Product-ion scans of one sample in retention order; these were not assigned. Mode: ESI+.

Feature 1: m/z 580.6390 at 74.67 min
254.285 8
282.316 11
296.331 5
338.379 11
342.373 6
356.389 11
384.421 45
426.467 98
492.551 6
580.640 100

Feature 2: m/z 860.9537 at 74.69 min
184.150 2
300.350 3
370.363 5
548.721 2
825.942 2
841.793 4
842.923 23
843.919 100

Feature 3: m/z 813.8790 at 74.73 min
184.039 10
561.729 9
589.656 10
659.758 9
687.924 10
715.839 13
729.902 12
743.934 10
757.909 13
795.882 100

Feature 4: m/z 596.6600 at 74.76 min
357.430 100
358.403 66

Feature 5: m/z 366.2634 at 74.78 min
166.162 15
197.151 14
268.262 22
309.008 100
310.827 27
331.315 23
339.172 15
340.138 32
348.387 69
349.305 76

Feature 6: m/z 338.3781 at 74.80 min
109.115 4
125.168 5
170.210 4
184.232 4
240.263 3
254.253 12
282.350 5
303.280 45
321.333 100
322.302 7

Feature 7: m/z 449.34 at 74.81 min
100.118 14
141.167 100
142.135 68
150.076 12
289.151 30
290.175 96
291.253 85
308.270 20
309.268 54
431.433 42

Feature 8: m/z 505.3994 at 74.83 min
109.050 7
137.082 9
253.133 13
295.213 7
361.687 9
422.359 6
429.379 16
487.477 100
488.559 25
496.975 15

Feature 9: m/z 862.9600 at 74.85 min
356.361 10
372.415 3
549.703 3
563.540 7
577.570 4
589.656 3
591.696 6
844.013 24
845.014 33
845.911 100

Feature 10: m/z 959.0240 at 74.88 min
885.123 2
905.995 15
924.030 100
940.069 2
941.086 10
942.041 29

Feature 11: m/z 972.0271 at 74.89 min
97.102 34
116.852 30
247.119 28
382.286 29
382.396 27
588.294 26
664.724 85
688.978 31
871.396 28
955.036 100

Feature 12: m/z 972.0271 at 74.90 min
650.902 8
664.847 28
847.185 8
917.003 8
920.146 13
937.210 16
938.210 45
943.932 8
955.154 100
956.163 37

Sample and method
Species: Homo sapiens
Acquired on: LTQ Orbitrap Velos
Preparation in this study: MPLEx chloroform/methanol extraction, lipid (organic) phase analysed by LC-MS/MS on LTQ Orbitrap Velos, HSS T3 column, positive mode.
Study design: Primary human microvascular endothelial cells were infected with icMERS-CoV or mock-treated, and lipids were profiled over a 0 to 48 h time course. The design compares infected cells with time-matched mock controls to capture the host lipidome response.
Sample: material: primary human microvascular endothelial cells; method: lipidomics, positive mode, HSS T3 column, LTQ Orbitrap Velos; treatment: mock infection; time: 36 h; extract: MPLEx chloroform phase (lipids)
Data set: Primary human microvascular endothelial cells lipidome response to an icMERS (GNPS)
